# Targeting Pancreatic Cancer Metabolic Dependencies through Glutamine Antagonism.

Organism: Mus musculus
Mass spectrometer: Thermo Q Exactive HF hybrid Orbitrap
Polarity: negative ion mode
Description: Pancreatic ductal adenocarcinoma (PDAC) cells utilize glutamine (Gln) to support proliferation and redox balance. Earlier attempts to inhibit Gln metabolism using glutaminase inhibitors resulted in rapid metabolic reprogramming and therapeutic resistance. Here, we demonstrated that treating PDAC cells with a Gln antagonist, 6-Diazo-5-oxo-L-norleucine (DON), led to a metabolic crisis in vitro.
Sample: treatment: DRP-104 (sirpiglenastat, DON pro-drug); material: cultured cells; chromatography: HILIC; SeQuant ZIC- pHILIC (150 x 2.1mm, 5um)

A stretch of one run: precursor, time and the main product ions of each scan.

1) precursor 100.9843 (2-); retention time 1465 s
- 77.9662 / 999
- 77.9920 / 752
- 77.9805 / 693
- 56.9946 / 480
- 78.0025 / 381
- 110.4424 / 337
- 77.9579 / 315
- 77.9715 / 300
- 110.4346 / 291
- 95.7323 / 279
- 60.9919 / 267
- 77.9534 / 242
- 77.9438 / 217
- 95.5262 / 167

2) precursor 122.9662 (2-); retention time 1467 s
- 77.9900 / 999
- 77.9674 / 961
- 59.9843 / 740
- 77.9773 / 676
- 56.9947 / 513
- 78.0022 / 366
- 110.9066 / 309
- 77.9949 / 301
- 110.9152 / 291
- 77.9575 / 284
- 77.9826 / 255
- 93.7094 / 207
- 68.8984 / 195
- 129.3706 / 191
- 67.2215 / 171
- 59.4344 / 169
- 105.2317 / 167
- 66.0018 / 166

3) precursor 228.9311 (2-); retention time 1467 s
- 188.9388 / 999
- 206.9493 / 210
- 56.9947 / 138
- 59.9841 / 105
- 121.8604 / 92
- 77.9652 / 78
- 228.9306 / 78
- 121.8093 / 62
- 121.8430 / 58
- 77.9981 / 51
- 121.8300 / 50
- 77.9902 / 50
- 162.9596 / 46
- 121.8215 / 45
- 77.9809 / 44
- 77.9762 / 42

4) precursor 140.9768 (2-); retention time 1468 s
- 121.8636 / 999
- 121.8468 / 937
- 77.9890 / 901
- 77.9698 / 706
- 77.9810 / 700
- 121.8245 / 684
- 78.0028 / 472
- 110.5669 / 381
- 121.8355 / 381
- 121.8139 / 355
- 121.8879 / 354
- 77.9535 / 329
- 77.9600 / 324
- 121.8060 / 321
- 77.9641 / 291
- 128.9688 / 251
- 110.5587 / 216
- 85.3952 / 206

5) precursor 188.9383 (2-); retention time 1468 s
- 188.9390 / 999
- 121.8436 / 735
- 121.8204 / 559
- 77.9671 / 536
- 56.9946 / 502
- 77.9781 / 498
- 121.8609 / 464
- 59.9841 / 442
- 77.9878 / 402
- 206.9498 / 292
- 77.9555 / 217
- 121.8106 / 208
- 121.8328 / 189
- 77.9623 / 189
- 77.9935 / 182
- 78.0018 / 182
- 110.3157 / 173
- 110.3238 / 168

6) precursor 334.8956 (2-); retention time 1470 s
- 294.9036 / 999
- 334.8963 / 863
- 121.8419 / 342
- 56.9947 / 312
- 121.8199 / 268
- 188.9388 / 258
- 312.9137 / 252
- 77.9662 / 239
- 77.9789 / 215
- 121.8606 / 215
- 77.9875 / 149
- 211.4241 / 109
- 121.8884 / 102
- 78.0022 / 100
- 211.3998 / 87
- 359.1489 / 86
- 206.9500 / 85
- 110.8444 / 79

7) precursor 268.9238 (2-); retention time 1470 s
- 228.9316 / 999
- 188.9388 / 637
- 56.9947 / 267
- 206.9493 / 168
- 121.8216 / 102
- 59.9842 / 100
- 121.8674 / 98
- 121.8472 / 88
- 77.9867 / 77
- 77.9930 / 75
- 77.9697 / 71
- 121.8313 / 67
- 272.9208 / 63
- 268.9235 / 56
- 162.9596 / 53
- 212.0200 / 49
- 78.0030 / 47
- 77.9823 / 47

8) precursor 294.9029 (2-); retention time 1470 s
- 188.9387 / 999
- 294.9039 / 414
- 56.9946 / 231
- 206.9494 / 184
- 59.9843 / 148
- 77.9910 / 136
- 312.9134 / 127
- 121.8182 / 125
- 77.9696 / 123
- 121.8607 / 93
- 78.0033 / 90
- 121.8479 / 90
- 77.9789 / 85
- 121.8837 / 77
- 121.8371 / 66
- 110.6453 / 61
- 77.9603 / 55
- 121.8715 / 55

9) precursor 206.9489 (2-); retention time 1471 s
- 77.9896 / 999
- 121.8455 / 959
- 121.8611 / 832
- 121.8248 / 827
- 77.9657 / 557
- 121.8721 / 464
- 77.9710 / 457
- 121.8140 / 444
- 77.9551 / 430
- 110.5915 / 412
- 78.0025 / 400
- 77.9816 / 383
- 77.9766 / 364
- 121.8867 / 364
- 77.9950 / 341
- 121.8354 / 331
- 110.5822 / 322
- 121.8529 / 303

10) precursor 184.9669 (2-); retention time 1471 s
- 121.8597 / 999
- 121.8434 / 958
- 77.9678 / 956
- 77.9874 / 856
- 121.8214 / 734
- 77.9788 / 621
- 121.8316 / 554
- 78.0011 / 506
- 121.8870 / 492
- 121.8107 / 405
- 77.9926 / 364
- 128.7448 / 352
- 110.3775 / 338
- 77.9563 / 328
- 77.9732 / 326
- 95.6793 / 325
- 121.7987 / 270
- 77.9622 / 239

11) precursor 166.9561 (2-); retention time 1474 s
- 121.8433 / 999
- 77.9789 / 735
- 121.8676 / 700
- 77.9691 / 681
- 77.9914 / 673
- 121.8244 / 663
- 121.8515 / 648
- 77.9835 / 596
- 121.8130 / 568
- 77.9955 / 546
- 121.7948 / 397
- 78.0034 / 389
- 77.9544 / 360
- 121.8568 / 351
- 77.9634 / 321
- 110.9639 / 312
- 77.9591 / 297
- 121.8906 / 274

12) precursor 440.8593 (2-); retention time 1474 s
- 400.8680 / 999
- 188.9390 / 382
- 440.8609 / 335
- 56.9947 / 249
- 294.9040 / 190
- 121.8212 / 180
- 210.3110 / 134
- 121.8690 / 126
- 121.8481 / 118
- 77.9700 / 114
- 77.9881 / 114
- 121.8373 / 86
- 77.9777 / 86
- 77.9568 / 79
- 59.9841 / 71
- 206.9493 / 71
- 110.6466 / 69
- 210.3365 / 65

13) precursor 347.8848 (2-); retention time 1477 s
- 188.9387 / 999
- 294.9041 / 572
- 400.8677 / 531
- 121.8211 / 270
- 121.8646 / 243
- 56.9946 / 234
- 121.8459 / 213
- 77.9886 / 197
- 77.9663 / 191
- 312.9136 / 176
- 77.9790 / 158
- 59.9842 / 141
- 206.9488 / 131
- 487.3543 / 120
- 347.8868 / 104
- 77.9981 / 85
- 215.8068 / 84
- 121.8539 / 84

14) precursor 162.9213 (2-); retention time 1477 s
- 122.9665 / 999
- 56.9947 / 806
- 140.9770 / 221
- 166.9565 / 169
- 121.8450 / 67
- 184.9674 / 63
- 77.9681 / 54
- 121.8658 / 54
- 59.9842 / 53
- 60.9920 / 43
- 121.8170 / 42

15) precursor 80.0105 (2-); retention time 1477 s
- 77.9892 / 999
- 77.9648 / 858
- 77.9786 / 571
- 78.0003 / 508
- 77.9568 / 353
- 77.9518 / 335
- 77.9434 / 268
- 77.9738 / 219
- 77.9835 / 200
- 93.7125 / 187
- 53.3169 / 164
- 77.7116 / 164
- 53.5697 / 162
- 96.0386 / 157
- 57.6743 / 148

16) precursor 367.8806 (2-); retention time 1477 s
- 188.9387 / 999
- 294.9040 / 634
- 334.8965 / 558
- 56.9946 / 408
- 121.8636 / 311
- 121.8177 / 272
- 77.9908 / 262
- 77.9665 / 243
- 206.9498 / 232
- 209.8682 / 224
- 347.8851 / 222
- 121.8385 / 218
- 59.9842 / 214
- 228.9322 / 155
- 367.8834 / 154
- 312.9144 / 153
- 77.9775 / 126
- 110.6342 / 108

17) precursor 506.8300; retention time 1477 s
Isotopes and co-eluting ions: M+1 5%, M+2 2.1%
- 400.8680 / 999
- 506.8315 / 669
- 188.9387 / 552
- 56.9947 / 310
- 209.8697 / 267
- 121.8433 / 229
- 121.8652 / 210
- 77.9912 / 183
- 77.9796 / 142
- 77.9708 / 111
- 294.9042 / 102
- 77.9562 / 99
- 487.3430 / 98
- 206.9498 / 90
- 78.0029 / 85
- 162.9602 / 79
- 77.9654 / 67
- 77.9842 / 63

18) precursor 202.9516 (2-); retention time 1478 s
- 162.9592 / 999
- 188.9386 / 486
- 121.8438 / 203
- 121.8625 / 178
- 122.9665 / 173
- 56.9946 / 158
- 77.9700 / 147
- 77.9932 / 132
- 121.8169 / 130
- 77.9866 / 102
- 211.7392 / 97
- 206.9494 / 92
- 78.0033 / 85
- 77.9566 / 80
- 111.2928 / 77
- 77.9824 / 60
- 121.8518 / 59
- 121.8028 / 53

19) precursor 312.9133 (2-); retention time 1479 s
- 294.9040 / 999
- 121.8593 / 884
- 121.8453 / 804
- 78.0000 / 803
- 77.9873 / 771
- 188.9384 / 754
- 121.8146 / 751
- 77.9645 / 649
- 77.9546 / 552
- 121.7955 / 497
- 121.8342 / 483
- 77.9801 / 470
- 121.8843 / 418
- 121.8700 / 413
- 110.9950 / 399
- 121.8250 / 394
- 77.9699 / 349
- 111.0038 / 342

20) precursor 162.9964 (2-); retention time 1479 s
- 122.9665 / 999
- 56.9947 / 810
- 140.9773 / 254
- 166.9565 / 170
- 121.8613 / 85
- 77.9896 / 82
- 121.8447 / 71
- 59.9842 / 60
- 121.8234 / 59
- 77.9647 / 56
- 77.9844 / 51
- 60.9920 / 51
- 184.9674 / 51
- 121.8517 / 49

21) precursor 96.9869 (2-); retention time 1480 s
- 56.9947 / 999
- 77.9912 / 245
- 77.9692 / 219
- 77.9572 / 103
- 77.9810 / 99
- 77.9999 / 94
- 78.9657 / 80
- 111.2959 / 79
- 111.3042 / 79
- 78.9578 / 78
- 77.9637 / 66
- 93.7135 / 64
- 111.2883 / 53
- 77.9853 / 49
- 68.9622 / 43

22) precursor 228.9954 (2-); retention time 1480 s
- 188.9388 / 999
- 206.9495 / 200
- 56.9946 / 137
- 59.9841 / 90
- 162.9591 / 57

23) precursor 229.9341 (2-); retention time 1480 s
- 189.9423 / 999
- 56.9947 / 192
- 207.9524 / 186
- 121.8631 / 135
- 121.8186 / 118
- 121.8378 / 109
- 77.9910 / 105
- 188.9386 / 94
- 77.9682 / 92
- 77.9783 / 89
- 229.9358 / 62
- 213.3821 / 62
- 59.9843 / 52
- 77.9857 / 50
- 110.9123 / 50
- 121.8542 / 48
- 77.9624 / 45
- 206.9507 / 41

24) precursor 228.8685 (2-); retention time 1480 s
- 188.9388 / 999
- 206.9495 / 197
- 56.9947 / 147
- 59.9842 / 97
- 162.9593 / 51

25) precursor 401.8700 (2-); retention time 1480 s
- 401.8713 / 999
- 295.9065 / 282
- 56.9946 / 249
- 121.8187 / 183
- 210.6715 / 179
- 121.8637 / 179
- 294.9046 / 173
- 77.9671 / 168
- 77.9901 / 160
- 121.8386 / 158
- 188.9379 / 141
- 78.0026 / 94
- 189.9429 / 73
- 313.9177 / 70
- 121.7999 / 67
- 121.8876 / 66
- 121.8542 / 64
- 77.9779 / 64

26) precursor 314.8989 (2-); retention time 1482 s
- 188.9388 / 999
- 400.8689 / 665
- 228.9315 / 417
- 121.8663 / 302
- 121.8455 / 297
- 121.8179 / 290
- 77.9676 / 281
- 56.9946 / 238
- 206.9492 / 234
- 294.9041 / 225
- 77.9826 / 210
- 487.3496 / 193
- 77.9923 / 191
- 211.7082 / 178
- 77.9624 / 144
- 121.8342 / 140
- 77.9544 / 128
- 77.9868 / 125

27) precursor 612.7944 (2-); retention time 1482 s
- 188.9387 / 999
- 400.8683 / 483
- 612.7955 / 367
- 506.8329 / 245
- 56.9946 / 230
- 209.6725 / 201
- 206.9495 / 196
- 121.8650 / 132
- 77.9672 / 127
- 77.9927 / 116
- 77.9784 / 104
- 121.8381 / 96
- 77.9871 / 89
- 487.3701 / 84
- 121.8163 / 77
- 121.8560 / 76
- 77.9562 / 68
- 59.9841 / 56

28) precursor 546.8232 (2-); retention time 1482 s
- 188.9388 / 999
- 400.8680 / 638
- 546.8250 / 604
- 506.8308 / 318
- 56.9947 / 251
- 206.9489 / 188
- 121.8399 / 144
- 121.8192 / 141
- 121.8649 / 115
- 77.9885 / 97
- 77.9649 / 80
- 77.9547 / 67
- 77.9808 / 63
- 59.9842 / 62
- 78.0018 / 57
- 77.9938 / 45
- 162.9598 / 43
- 77.9701 / 43

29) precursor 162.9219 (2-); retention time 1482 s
- 122.9665 / 999
- 56.9947 / 799
- 140.9772 / 224
- 166.9566 / 167
- 60.9920 / 59
- 184.9676 / 53
- 121.8450 / 51
- 77.9912 / 49
- 77.9677 / 47
- 59.9841 / 45

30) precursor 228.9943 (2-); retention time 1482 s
- 188.9388 / 999
- 206.9495 / 208
- 56.9946 / 144
- 59.9842 / 105
- 162.9592 / 56

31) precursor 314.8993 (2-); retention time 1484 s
- 188.9387 / 999
- 228.9312 / 323
- 121.8617 / 285
- 56.9946 / 270
- 77.9875 / 253
- 294.9027 / 252
- 121.8153 / 247
- 121.8353 / 235
- 206.9498 / 191
- 59.9842 / 165
- 77.9635 / 158
- 78.0006 / 149
- 213.3801 / 148
- 111.2384 / 118
- 121.7950 / 105
- 77.9796 / 104
- 121.8464 / 99
- 77.9688 / 98

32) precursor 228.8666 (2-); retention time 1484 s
- 188.9388 / 999
- 206.9495 / 207
- 56.9947 / 158
- 59.9841 / 103
- 162.9592 / 60

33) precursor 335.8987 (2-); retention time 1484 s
- 335.8997 / 999
- 295.9071 / 969
- 56.9947 / 428
- 313.9169 / 317
- 189.9418 / 283
- 121.8466 / 277
- 121.8199 / 270
- 77.9665 / 252
- 77.9809 / 222
- 77.9921 / 213
- 121.8681 / 173
- 121.8575 / 169
- 213.3832 / 145
- 110.9067 / 141
- 294.9041 / 140
- 188.9384 / 120
- 121.8357 / 118
- 78.0028 / 113

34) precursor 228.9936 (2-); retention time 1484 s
- 188.9388 / 999
- 206.9495 / 212
- 56.9947 / 152
- 59.9841 / 98
- 162.9592 / 52

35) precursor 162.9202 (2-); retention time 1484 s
- 122.9665 / 999
- 56.9947 / 894
- 140.9771 / 225
- 166.9565 / 161
- 59.9841 / 62
- 184.9676 / 60
- 121.8648 / 54
- 121.8201 / 52
- 60.9920 / 51
- 121.8401 / 49

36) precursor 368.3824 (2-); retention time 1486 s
- 188.9387 / 999
- 121.8408 / 796
- 121.8622 / 728
- 77.9685 / 645
- 77.9874 / 584
- 121.8149 / 576
- 211.2614 / 566
- 401.8729 / 522
- 77.9766 / 413
- 77.9547 / 369
- 56.9948 / 364
- 400.8683 / 361
- 487.3377 / 338
- 294.9055 / 319
- 189.9426 / 316
- 111.4332 / 302
- 121.8260 / 284
- 334.8960 / 281

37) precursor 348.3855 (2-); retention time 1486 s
- 188.9389 / 999
- 209.8854 / 803
- 121.8391 / 714
- 121.8189 / 708
- 121.8638 / 657
- 77.9898 / 650
- 77.9672 / 596
- 294.9023 / 470
- 77.9774 / 401
- 400.8672 / 366
- 401.8692 / 319
- 111.0820 / 303
- 487.3295 / 249
- 295.9082 / 249
- 56.9946 / 246
- 121.8889 / 245
- 77.9574 / 230
- 189.9436 / 230

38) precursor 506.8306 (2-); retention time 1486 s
- 400.8680 / 999
- 506.8327 / 621
- 188.9387 / 570
- 56.9946 / 336
- 206.9497 / 122
- 294.9039 / 110
- 59.9842 / 79
- 77.9889 / 66
- 121.8173 / 61
- 77.9777 / 43
- 162.9588 / 43

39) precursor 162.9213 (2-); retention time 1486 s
- 122.9665 / 999
- 56.9947 / 850
- 140.9771 / 215
- 166.9567 / 140
- 121.8421 / 78
- 184.9673 / 65
- 59.9841 / 62
- 60.9919 / 58
- 121.8614 / 48
- 77.9777 / 47

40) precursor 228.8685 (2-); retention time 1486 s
- 188.9388 / 999
- 206.9495 / 196
- 56.9947 / 186
- 59.9842 / 127
- 162.9593 / 57

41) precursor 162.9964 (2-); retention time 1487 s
- 122.9665 / 999
- 56.9947 / 849
- 140.9771 / 224
- 166.9568 / 155
- 121.8389 / 72
- 77.9789 / 67
- 60.9918 / 66
- 121.8697 / 59
- 77.9887 / 57
- 184.9679 / 53
- 121.8257 / 52
- 77.9661 / 52
- 59.9844 / 49

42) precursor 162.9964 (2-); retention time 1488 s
- 122.9665 / 999
- 56.9947 / 871
- 140.9772 / 250
- 166.9566 / 177
- 121.8376 / 102
- 77.9668 / 84
- 77.9783 / 84
- 184.9673 / 73
- 121.8670 / 68
- 60.9920 / 63
- 77.9873 / 60
- 121.8143 / 57
- 59.9842 / 55
- 121.8493 / 50

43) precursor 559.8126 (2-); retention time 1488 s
- 188.9384 / 999
- 121.8390 / 658
- 209.4126 / 654
- 121.8195 / 607
- 121.8640 / 605
- 77.9891 / 586
- 77.9656 / 494
- 559.8133 / 435
- 487.3724 / 366
- 301.5309 / 363
- 77.9760 / 331
- 78.0024 / 276
- 209.3875 / 258
- 77.9557 / 238
- 400.8689 / 236
- 121.8494 / 230
- 206.9495 / 220
- 294.9052 / 219

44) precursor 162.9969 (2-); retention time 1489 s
- 122.9665 / 999
- 56.9947 / 890
- 140.9771 / 218
- 166.9566 / 151
- 121.8433 / 113
- 121.8691 / 69
- 77.9812 / 64
- 60.9920 / 58
- 77.9938 / 54
- 59.9841 / 53
- 121.8260 / 52
- 77.9658 / 51
- 184.9678 / 51

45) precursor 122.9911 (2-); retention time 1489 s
- 56.9948 / 999
- 59.9842 / 978
- 77.9917 / 535
- 77.9693 / 479
- 78.0011 / 317
- 77.9570 / 274
- 111.0386 / 272
- 77.9817 / 230
- 77.9765 / 220
- 74.3303 / 133
- 105.2297 / 115
- 56.8555 / 99
- 52.0619 / 99
- 82.5979 / 96
- 54.1448 / 90
- 63.2963 / 85
- 61.3984 / 82
- 57.2576 / 82

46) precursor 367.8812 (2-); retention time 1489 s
- 188.9388 / 999
- 400.8682 / 581
- 294.9037 / 541
- 334.8964 / 411
- 56.9947 / 272
- 347.8860 / 231
- 206.9494 / 196
- 312.9141 / 150
- 228.9312 / 138
- 367.8835 / 130
- 59.9842 / 123
- 121.8421 / 107
- 121.8179 / 99
- 77.9904 / 90
- 506.8323 / 65
- 162.9594 / 65
- 121.8595 / 62
- 77.9701 / 59

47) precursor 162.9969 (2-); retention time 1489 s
- 122.9665 / 999
- 56.9947 / 936
- 166.9566 / 283
- 140.9772 / 213
- 184.9674 / 104
- 59.9841 / 63
- 60.9920 / 56

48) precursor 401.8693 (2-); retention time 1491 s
- 401.8714 / 999
- 295.9070 / 349
- 56.9947 / 325
- 294.9037 / 182
- 188.9386 / 178
- 121.8627 / 147
- 77.9680 / 146
- 121.8465 / 126
- 121.8249 / 114
- 77.9795 / 112
- 189.9428 / 94
- 313.9176 / 79
- 77.9879 / 79
- 78.0018 / 73
- 77.9935 / 62
- 59.9841 / 60
- 121.8137 / 57
- 111.1779 / 55

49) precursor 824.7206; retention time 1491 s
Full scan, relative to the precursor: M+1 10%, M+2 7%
- 188.9387 / 999
- 121.8495 / 230
- 121.8691 / 224
- 77.9674 / 221
- 77.9912 / 210
- 206.9490 / 194
- 210.2505 / 163
- 487.3618 / 158
- 77.9811 / 154
- 121.8374 / 138
- 210.2260 / 135
- 77.9629 / 106
- 77.9971 / 99
- 77.9754 / 95
- 77.9548 / 93
- 359.2099 / 90
- 110.8641 / 88
- 78.0014 / 83

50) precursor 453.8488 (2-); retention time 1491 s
- 453.8498 / 999
- 188.9386 / 987
- 400.8689 / 759
- 121.8467 / 579
- 77.9918 / 532
- 77.9674 / 406
- 77.9778 / 403
- 121.8258 / 355
- 121.8621 / 350
- 56.9945 / 284
- 110.6793 / 253
- 121.8729 / 223
- 77.9834 / 217
- 294.9031 / 214
- 78.0051 / 205
- 213.3823 / 205
- 358.6063 / 198
- 487.3979 / 188

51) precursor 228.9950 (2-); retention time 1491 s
- 188.9388 / 999
- 206.9495 / 188
- 56.9947 / 130
- 59.9841 / 105
- 162.9592 / 54

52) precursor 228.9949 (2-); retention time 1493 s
- 188.9388 / 999
- 206.9494 / 197
- 56.9946 / 160
- 59.9841 / 108
- 162.9593 / 55

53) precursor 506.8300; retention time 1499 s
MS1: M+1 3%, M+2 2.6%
- 400.8683 / 999
- 506.8326 / 690
- 188.9387 / 618
- 56.9945 / 288
- 77.9678 / 258
- 77.9918 / 225
- 121.8619 / 208
- 121.8471 / 194
- 77.9790 / 186
- 111.1406 / 116
- 206.9493 / 109
- 77.9572 / 96
- 77.9867 / 95
- 77.9994 / 92
- 121.8365 / 89
- 59.9843 / 83
- 111.1321 / 83
- 294.9041 / 81

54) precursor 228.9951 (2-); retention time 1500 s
- 188.9388 / 999
- 206.9495 / 208
- 56.9946 / 129
- 59.9842 / 99
- 162.9594 / 58

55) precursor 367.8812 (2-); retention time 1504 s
- 77.9913 / 999
- 121.8405 / 956
- 188.9395 / 912
- 77.9802 / 800
- 211.0154 / 789
- 121.8258 / 722
- 121.8609 / 696
- 400.8684 / 650
- 77.9666 / 618
- 487.3779 / 495
- 121.8722 / 419
- 77.9589 / 358
- 294.9039 / 348
- 77.9721 / 348
- 121.8001 / 344
- 334.8965 / 333
- 121.8915 / 306
- 78.0014 / 292

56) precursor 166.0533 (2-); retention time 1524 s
- 166.0536 / 999
- 79.9562 / 540
- 121.8427 / 272
- 77.9904 / 247
- 121.8643 / 243
- 77.9794 / 180
- 121.8244 / 143
- 77.9704 / 127
- 78.0014 / 118
- 77.9651 / 92
- 121.8140 / 87
- 121.7975 / 87
- 121.8851 / 82
- 182.7789 / 71
- 77.9563 / 67
- 77.9614 / 59
- 93.7136 / 56
- 128.9697 / 53

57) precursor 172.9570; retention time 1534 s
- 154.9466 / 999
- 172.9570 / 144
- 121.8468 / 121
- 121.8672 / 105
- 77.9884 / 95
- 77.9781 / 82
- 77.9707 / 75
- 76.9688 / 62
- 121.8876 / 50
- 77.9578 / 48
- 78.0041 / 43
- 121.8555 / 43

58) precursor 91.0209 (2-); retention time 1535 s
- 93.0002 / 999
- 74.9897 / 795
- 59.9662 / 142
- 91.0210 / 102
- 77.9672 / 100
- 77.9785 / 78
- 75.9608 / 73
- 77.9923 / 69
- 77.9868 / 51
- 77.9557 / 43
- 78.0006 / 41

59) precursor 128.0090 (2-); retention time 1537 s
- 121.8611 / 999
- 121.8169 / 954
- 77.9930 / 823
- 77.9801 / 817
- 121.8357 / 683
- 77.9643 / 661
- 121.8473 / 649
- 77.9699 / 539
- 77.9547 / 537
- 110.2471 / 437
- 121.7979 / 433
- 77.9872 / 412
- 77.9997 / 407
- 78.0043 / 353
- 121.8864 / 350
- 95.5641 / 350
- 77.9447 / 316
- 93.7103 / 270

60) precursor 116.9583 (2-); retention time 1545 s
- 77.9908 / 999
- 121.8644 / 936
- 60.9920 / 856
- 121.8248 / 625
- 121.8367 / 618
- 121.8477 / 612
- 77.9701 / 521
- 77.9816 / 431
- 110.6028 / 362
- 121.8139 / 362
- 77.9956 / 348
- 121.8013 / 306
- 77.9579 / 292
- 77.9765 / 277
- 121.7784 / 275
- 99.9249 / 265
- 78.0003 / 259
- 77.9646 / 243
